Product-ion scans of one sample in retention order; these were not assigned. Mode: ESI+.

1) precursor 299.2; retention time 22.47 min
strong (>30%): 253.2 271.1 281.2
medium (5-30%): 131.9 145.1 149.2 207.0 221.1 224.9 226.9 241.0 243.1 254.7 257.4 263.1 299.3
weak (<5%): 123.2 137.0 170.8 183.0 186.9 194.1 211.0 212.2 215.1 217.1 223.0 235.2

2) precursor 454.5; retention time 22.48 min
strong (>30%): 177.0 220.9 243.1 264.9 313.4 384.4 385.1 386.6 409.6 419.4 431.4 436.2 437.3 445.0
medium (5-30%): 132.9 229.2 260.1 285.3 318.9 338.9 368.2 394.6 395.4 396.2 410.3 416.4 418.3 445.8

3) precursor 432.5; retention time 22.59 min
strong (>30%): 216.9 316.7 317.3 344.2 396.4 414.4 415.3
medium (5-30%): 177.7 199.0 229.0 237.3 250.2 271.1 274.4 297.0 314.1 315.0 335.2 345.1 346.2 358.3 362.1 363.8 371.2 372.3 374.7 379.3 432.2

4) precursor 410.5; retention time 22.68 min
strong (>30%): 294.1 342.8 364.3 392.3 393.4 396.3 402.4
medium (5-30%): 145.1 181.1 194.1 195.2 217.0 235.1 245.3 256.9 276.2 284.7 295.0 309.3 318.1 322.9 337.2 339.4 350.3 352.2 353.1 363.1 373.6

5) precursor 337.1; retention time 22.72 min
strong (>30%): 126.9 249.0 277.2 279.2 318.7 319.3
medium (5-30%): 129.0 165.2 177.9 179.0 183.2 217.0 219.1 220.9 228.2 235.0 236.0 239.1 240.2 251.3 254.2 263.2 264.2 276.4 291.3 296.0 307.5 322.6

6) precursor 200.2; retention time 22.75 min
strong (>30%): 87.9 101.9 116.0 200.1
medium (5-30%): 70.9 73.8 80.9 82.9 130.0 144.1 157.9
weak (<5%): 68.7 72.0 85.0 85.9 96.9 99.7 108.9

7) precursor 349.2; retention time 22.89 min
strong (>30%): 349.3
medium (5-30%): 289.4 291.2 331.2
weak (<5%): 137.2 172.9 193.1 207.0 219.2 231.0 237.1 247.3 249.4 254.9 261.1 275.3 277.2 287.1 292.8 306.5 313.0 318.3

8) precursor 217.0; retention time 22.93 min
strong (>30%): 217.1
medium (5-30%): 80.7 147.0 148.8 161.0 174.9 189.1 199.2
weak (<5%): 90.7 95.0 104.9 106.9 109.1 114.8 118.9 122.9 128.8 131.0 133.0 135.0 139.0 140.0 142.8 157.0 158.7 171.2 173.0

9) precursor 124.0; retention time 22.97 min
strong (>30%): 82.8 123.8
medium (5-30%): 105.7
weak (<5%): 94.8 101.8

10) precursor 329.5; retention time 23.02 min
strong (>30%): 229.0 268.5 293.1 311.2 329.2
medium (5-30%): 170.9 181.0 197.0 201.2 207.2 215.0 217.1 221.0 225.3 237.0 239.0 255.0 257.2 259.2 261.0 269.3 271.1 272.3 275.1 284.3 301.3 305.1 312.2

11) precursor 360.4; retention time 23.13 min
strong (>30%): 240.3 268.3
medium (5-30%): 118.9 242.2

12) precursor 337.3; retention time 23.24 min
strong (>30%): 152.1 249.1 279.1 319.1
medium (5-30%): 124.9 127.0 177.2 215.2 219.0 221.2 235.2 237.3 238.0 241.3 253.1 265.3 277.3 281.1 291.6 293.3 294.4 301.4 309.1
weak (<5%): 161.1 197.1 201.1 211.0 261.4

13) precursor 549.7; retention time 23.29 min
strong (>30%): 315.2 423.5 424.2 430.9 433.1 491.6 513.5 531.4 549.6
medium (5-30%): 233.0 265.0 298.5 309.4 311.3 362.3 363.0 371.4 375.3 377.1 421.8 449.9 461.5 472.2 477.7 489.3 504.0 514.5 532.4

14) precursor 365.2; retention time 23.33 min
strong (>30%): 243.2 305.2 307.1 319.2 347.2
medium (5-30%): 114.9 163.2 184.9 191.0 195.1 204.8 228.6 239.3 247.1 249.0 251.3 264.9 273.3 277.2 277.9 293.1 295.2 296.8 298.1 299.3 321.2 323.2 329.3

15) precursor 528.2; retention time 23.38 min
strong (>30%): 511.2
medium (5-30%): 229.1 371.2 467.3 486.8 492.9
weak (<5%): 265.1

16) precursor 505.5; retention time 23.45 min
strong (>30%): 265.2 281.4 283.0 311.3 365.1 389.2 428.3 432.4 437.0 447.1 463.3 487.4 505.4
medium (5-30%): 177.1 249.1 251.2 279.4 317.4 358.4 387.5 391.0 405.8 444.2 445.3 462.2 467.2 468.3 489.0

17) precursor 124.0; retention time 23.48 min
strong (>30%): 82.8 123.9
medium (5-30%): 95.7 105.9
weak (<5%): 81.8 95.0 97.0 107.0

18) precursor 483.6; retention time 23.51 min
strong (>30%): 331.1 406.2 425.3 437.0 465.4
medium (5-30%): 170.6 221.0 243.0 251.0 295.2 296.1 309.3 325.2 365.4 367.2 377.1 383.2 397.0 409.5 415.2 421.6 423.2 434.4 438.9 442.9 447.7 455.3 483.7

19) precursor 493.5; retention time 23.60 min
strong (>30%): 381.3 493.4
medium (5-30%): 199.1 227.1 243.1 259.1 287.3 382.2 421.4 424.8 475.3
weak (<5%): 170.8 215.0 230.2 333.2 375.1 405.2 422.3

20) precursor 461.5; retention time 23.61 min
strong (>30%): 384.3 401.4 443.4
medium (5-30%): 177.0 199.3 221.1 226.9 240.9 265.4 277.3 291.1 320.2 324.9 335.0 368.3 376.4 386.5 397.2 400.2 403.2 404.3 415.4 417.6 425.6 461.3
weak (<5%): 154.7 288.5 341.3

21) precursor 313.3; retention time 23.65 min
strong (>30%): 250.9 254.8 295.3 313.2
medium (5-30%): 133.0 137.4 138.9 144.7 157.1 160.0 181.1 183.2 185.0 189.3 195.2 197.0 214.3 215.4 217.1 245.1 253.1 256.0 257.2 259.5 268.0 277.1 296.2 298.1

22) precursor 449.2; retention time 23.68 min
strong (>30%): 337.2 449.4
medium (5-30%): 199.1 215.0 377.3 391.2 431.5
weak (<5%): 155.1 243.2 389.3 440.2

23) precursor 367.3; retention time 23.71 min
strong (>30%): 243.1 244.2 245.1 349.1
medium (5-30%): 164.8 196.9 227.2 248.7 251.1 254.1 254.9 261.1 265.0 267.3 279.0 293.1 298.6 303.5 307.2 309.2 311.0 325.4 329.3 331.2 337.1 339.4 367.2
weak (<5%): 181.1

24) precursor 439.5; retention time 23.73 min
strong (>30%): 243.3 264.8 322.4 362.4 371.1 379.3 381.1 421.1 439.5
medium (5-30%): 154.9 163.0 177.1 194.9 199.0 206.5 223.1 229.0 237.2 251.4 257.3 295.2 309.1 319.1 339.3 371.9 395.1 403.2 424.6

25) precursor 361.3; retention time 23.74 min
strong (>30%): 249.1
medium (5-30%): 118.9 240.3 241.2 248.5 268.3 269.4 289.3 301.2 303.0 315.1 343.2 361.4
weak (<5%): 120.0 283.2

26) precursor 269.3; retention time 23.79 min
strong (>30%): 97.0 227.2 233.2 251.2
medium (5-30%): 98.2 109.0 111.0 114.6 121.0 123.0 135.2 138.2 156.8 173.2 177.2 182.1 194.8 199.1 201.0 206.9 211.0 213.0 230.7 237.0 241.0 242.3 252.7 269.2

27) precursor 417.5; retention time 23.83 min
strong (>30%): 221.1 340.2
medium (5-30%): 199.1 215.1 243.0 254.7 265.1 277.3 287.2 299.2 318.4 325.2 343.2 349.1 357.1 359.6 371.2 381.3 396.0 399.3 417.4
weak (<5%): 133.0 190.0 303.2 311.3 348.4

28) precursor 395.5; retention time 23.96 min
strong (>30%): 337.2 359.2 377.4
medium (5-30%): 132.9 137.2 150.9 209.1 218.4 235.3 247.2 251.2 255.1 259.0 265.0 271.3 277.0 279.2 291.3 307.0 309.3 318.3 321.3 327.0 335.2 357.1 367.0 378.2 395.2

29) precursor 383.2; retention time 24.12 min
strong (>30%): 327.1
medium (5-30%): 267.1 281.1
weak (<5%): 207.1 225.0

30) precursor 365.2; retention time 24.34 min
strong (>30%): 243.1
medium (5-30%): 209.1 305.2 306.5 307.3 347.4
weak (<5%): 277.1 278.1

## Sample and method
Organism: Actaea racemosa
MS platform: LTQ
Preparation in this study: Botanical extracts fractionated by chromatography, selected by DPPH antioxidant assay; LC-MS/MS on an LTQ instrument.
Material: aerial parts
Method: LTQ LC-MS/MS
Data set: Incorporating LC-MS/MS Analysis and the Dereplication of Natural Product Samples into an Upper-Division Undergraduate Laboratory Course
Accession: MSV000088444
